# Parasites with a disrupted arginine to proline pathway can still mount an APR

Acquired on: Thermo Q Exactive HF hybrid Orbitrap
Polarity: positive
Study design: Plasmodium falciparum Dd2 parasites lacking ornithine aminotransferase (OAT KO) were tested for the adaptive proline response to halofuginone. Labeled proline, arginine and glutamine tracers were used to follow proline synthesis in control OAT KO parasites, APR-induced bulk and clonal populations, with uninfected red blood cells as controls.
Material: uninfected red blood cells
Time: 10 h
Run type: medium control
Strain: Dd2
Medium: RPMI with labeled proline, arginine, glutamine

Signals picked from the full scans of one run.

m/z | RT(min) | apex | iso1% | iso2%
74.096 | 9.58 | 3.1e6 | - | -
196.170 | 9.58 | 3.0e6 | - | -
102.128 | 9.58 | 1.2e6 | - | -
143.997 | 9.58 | 4.6e5 | - | -
125.986 | 9.58 | 3.8e6 | - | -
233.161 | 9.58 | 1.0e6 | - | -
175.119 | 9.58 | 6.4e5 | - | -
133.097 | 9.58 | 5.3e5 | - | -
140.068 | 9.58 | 5.0e5 | - | -
176.122 | 9.58 | 4.5e5 | 11 | -
195.088 | 9.58 | 4.2e5 | - | -
74.096 | 9.59 | 2.9e6 | - | -
191.077 | 9.59 | 5.1e5 | - | -
100.076 | 9.60 | 3.0e6 | - | -
178.123 | 9.60 | 1.3e6 | - | -
84.960 | 9.60 | 1.2e6 | - | -
169.095 | 9.60 | 8.8e5 | 7 | -
124.087 | 9.60 | 7.8e5 | - | -
84.081 | 9.61 | 9.6e5 | - | -
148.116 | 9.61 | 9.1e5 | 7 | -
84.960 | 9.61 | 1.3e6 | - | -
169.095 | 9.61 | 9.8e5 | 6 | -
175.119 | 9.61 | 6.8e5 | - | -
125.986 | 9.62 | 3.7e6 | - | -
84.081 | 9.62 | 7.6e5 | - | -
84.081 | 9.63 | 8.5e5 | - | -
124.087 | 9.63 | 7.7e5 | - | -
167.013 | 9.64 | 1.7e6 | - | -
130.159 | 9.64 | 7.7e5 | - | -
195.088 | 9.64 | 4.7e5 | - | -
74.096 | 9.64 | 3.2e6 | - | -
196.170 | 9.64 | 3.1e6 | - | -
231.145 | 9.64 | 6.3e5 | 9 | 5
118.071 | 9.65 | 2.1e6 | - | -
100.076 | 9.66 | 2.8e6 | - | -
118.086 | 9.68 | 3.7e6 | - | -
124.087 | 9.68 | 7.2e5 | - | -
141.000 | 9.68 | 5.0e5 | - | -
125.986 | 9.68 | 3.3e6 | - | -
74.096 | 9.69 | 3.0e6 | - | -
102.128 | 9.70 | 1.0e6 | - | -
125.986 | 9.70 | 3.3e6 | - | -
100.076 | 9.70 | 3.1e6 | - | -
196.170 | 9.71 | 3.2e6 | - | -
294.088 | 9.71 | 2.1e6 | 12 | 5
100.076 | 9.72 | 3.0e6 | - | -
216.085 | 9.72 | 1.2e6 | - | -
135.098 | 9.72 | 7.3e5 | - | -
118.086 | 9.72 | 3.5e6 | - | -
187.225 | 9.73 | 1.3e6 | - | -
118.065 | 9.73 | 6.0e5 | - | -
118.071 | 9.73 | 5.3e5 | - | -
407.122 | 9.73 | 4.1e5 | 47 | -
74.096 | 9.73 | 3.2e6 | - | -
100.076 | 9.73 | 3.2e6 | - | -
310.062 | 9.73 | 2.7e6 | - | -
272.106 | 9.73 | 2.2e6 | 13 | 4
156.077 | 9.73 | 2.1e6 | - | -
167.013 | 9.73 | 1.5e6 | - | -
102.128 | 9.73 | 1.1e6 | - | -
408.130 | 9.73 | 8.1e5 | 11 | -
158.027 | 9.74 | 1.9e6 | - | -
125.986 | 9.75 | 3.0e6 | - | -
124.087 | 9.75 | 7.4e5 | - | -
196.170 | 9.75 | 3.2e6 | - | -
118.086 | 9.76 | 3.0e6 | - | -
100.076 | 9.77 | 3.1e6 | - | -
118.086 | 9.78 | 3.2e6 | - | -
187.225 | 9.78 | 1.4e6 | - | -
196.170 | 9.78 | 3.1e6 | - | -
130.159 | 9.78 | 7.3e5 | - | -
118.066 | 9.78 | 5.1e5 | - | -
141.000 | 9.79 | 7.7e5 | - | -
122.071 | 9.79 | 5.9e5 | - | -
125.986 | 9.80 | 2.9e6 | - | -
74.096 | 9.80 | 3.0e6 | - | -
100.076 | 9.80 | 3.0e6 | - | -
167.013 | 9.80 | 1.3e6 | - | -
177.119 | 9.80 | 1.2e6 | - | -
172.133 | 9.80 | 8.7e5 | - | -
124.087 | 9.80 | 7.7e5 | - | -
144.982 | 9.80 | 6.4e5 | - | -
118.086 | 9.81 | 2.9e6 | - | -
102.128 | 9.81 | 1.0e6 | - | -
199.189 | 9.81 | 5.9e5 | 6 | -
100.075 | 9.81 | 2.9e6 | - | -
158.027 | 9.81 | 1.9e6 | - | -
145.105 | 9.81 | 8.4e5 | 5 | -
118.065 | 9.82 | 5.9e5 | - | -
187.225 | 9.83 | 1.3e6 | - | -
196.170 | 9.84 | 3.0e6 | - | -
141.000 | 9.84 | 6.6e5 | - | -
74.096 | 9.84 | 2.9e6 | - | -
74.096 | 9.84 | 3.1e6 | - | -
177.119 | 9.84 | 7.0e5 | - | -
125.986 | 9.85 | 3.0e6 | - | -
144.048 | 9.85 | 1.9e6 | 7 | 5
130.159 | 9.85 | 7.4e5 | - | -
118.065 | 9.86 | 6.2e5 | - | -
100.076 | 9.87 | 3.2e6 | - | -
144.048 | 9.87 | 1.8e6 | - | -
196.170 | 9.87 | 3.0e6 | - | -
167.013 | 9.87 | 1.4e6 | - | -
124.087 | 9.87 | 7.9e5 | - | -
130.159 | 9.87 | 7.3e5 | - | -
189.123 | 9.87 | 4.2e5 | - | -
102.128 | 9.87 | 1.1e6 | - | -
118.086 | 9.88 | 2.3e6 | - | -
199.189 | 9.88 | 5.6e5 | - | -
125.986 | 9.89 | 2.8e6 | - | -
130.159 | 9.89 | 6.7e5 | - | -
141.000 | 9.89 | 5.6e5 | - | -
177.119 | 9.89 | 5.3e5 | - | -
199.189 | 9.90 | 5.3e5 | 8 | -
74.096 | 9.90 | 2.9e6 | - | -
118.086 | 9.90 | 2.5e6 | - | -
124.087 | 9.90 | 7.4e5 | - | -
144.982 | 9.90 | 5.9e5 | - | -
118.065 | 9.90 | 5.8e5 | - | -
125.986 | 9.91 | 2.7e6 | - | -
187.225 | 9.91 | 1.4e6 | - | -
102.128 | 9.91 | 1.0e6 | - | -
130.159 | 9.91 | 7.4e5 | - | -
100.076 | 9.91 | 3.0e6 | - | -
167.013 | 9.91 | 1.1e6 | - | -
144.048 | 9.91 | 1.0e6 | - | -
74.096 | 9.92 | 2.9e6 | - | -
100.076 | 9.92 | 2.9e6 | - | -
141.000 | 9.92 | 7.0e5 | - | -
74.096 | 9.93 | 3.1e6 | - | -
118.065 | 9.94 | 6.4e5 | - | -
158.027 | 9.94 | 2.1e6 | - | -
216.085 | 9.94 | 1.3e6 | - | -
141.000 | 9.95 | 7.8e5 | - | -
118.086 | 9.97 | 2.1e6 | - | -
196.170 | 9.98 | 3.1e6 | - | -
100.076 | 9.98 | 3.0e6 | - | -
102.128 | 9.98 | 1.0e6 | - | -
118.066 | 9.98 | 5.3e5 | - | -
158.027 | 9.99 | 2.1e6 | - | -
144.102 | 9.99 | 1.0e6 | - | -
74.096 | 9.99 | 2.8e6 | - | -
241.154 | 9.99 | 1.2e6 | - | -
100.076 | 10.00 | 3.0e6 | - | -
102.128 | 10.00 | 9.6e5 | - | -
216.085 | 10.01 | 1.1e6 | - | -
118.086 | 10.01 | 2.1e6 | - | -
130.159 | 10.01 | 6.9e5 | - | -
144.982 | 10.01 | 5.3e5 | - | -
195.088 | 10.01 | 4.1e5 | - | -
74.096 | 10.02 | 2.3e6 | - | -
187.225 | 10.03 | 1.2e6 | - | -
118.065 | 10.03 | 5.9e5 | - | -
125.986 | 10.04 | 2.5e6 | - | -
102.128 | 10.04 | 9.7e5 | - | -
124.087 | 10.04 | 7.7e5 | - | -
130.159 | 10.04 | 7.3e5 | - | -
187.225 | 10.04 | 1.5e6 | - | -
144.982 | 10.04 | 5.8e5 | - | -
192.123 | 10.04 | 4.3e5 | - | -
74.096 | 10.05 | 2.8e6 | - | -
118.086 | 10.05 | 2.0e6 | - | -
158.027 | 10.05 | 1.6e6 | - | -
192.123 | 10.06 | 4.1e5 | 12 | -
141.000 | 10.07 | 5.5e5 | - | -
74.096 | 10.07 | 2.6e6 | - | -
74.096 | 10.08 | 2.9e6 | - | -
144.102 | 10.08 | 6.8e5 | - | -
163.133 | 10.08 | 5.0e5 | - | -
100.076 | 10.09 | 3.0e6 | - | -
158.027 | 10.09 | 1.7e6 | - | -
118.065 | 10.09 | 5.8e5 | - | -
242.158 | 10.10 | 2.7e6 | - | -
172.133 | 10.10 | 7.8e5 | - | -
282.067 | 10.10 | 5.0e5 | - | -
223.634 | 10.10 | 4.6e5 | 25 | -
216.085 | 10.12 | 1.2e6 | - | -
141.000 | 10.12 | 7.2e5 | - | -
100.076 | 10.12 | 2.9e6 | - | -
244.111 | 10.12 | 7.9e5 | - | -
199.189 | 10.12 | 5.6e5 | 6 | -
74.096 | 10.12 | 2.9e6 | - | -
167.013 | 10.12 | 9.0e5 | - | -
144.102 | 10.13 | 5.3e5 | - | -
74.096 | 10.14 | 2.9e6 | - | -
158.027 | 10.14 | 2.0e6 | - | -
141.000 | 10.14 | 7.0e5 | - | -
118.065 | 10.14 | 6.2e5 | - | -
100.076 | 10.14 | 3.0e6 | - | -
167.013 | 10.14 | 1.0e6 | - | -
102.128 | 10.14 | 9.6e5 | - | -
124.087 | 10.14 | 8.1e5 | - | -
196.170 | 10.15 | 3.3e6 | - | -
100.076 | 10.15 | 3.2e6 | - | -
74.096 | 10.15 | 2.6e6 | - | -
118.065 | 10.16 | 6.0e5 | - | -
125.986 | 10.17 | 2.3e6 | - | -
102.128 | 10.17 | 9.6e5 | - | -
130.159 | 10.17 | 6.9e5 | - | -
196.170 | 10.19 | 3.2e6 | 1 | -
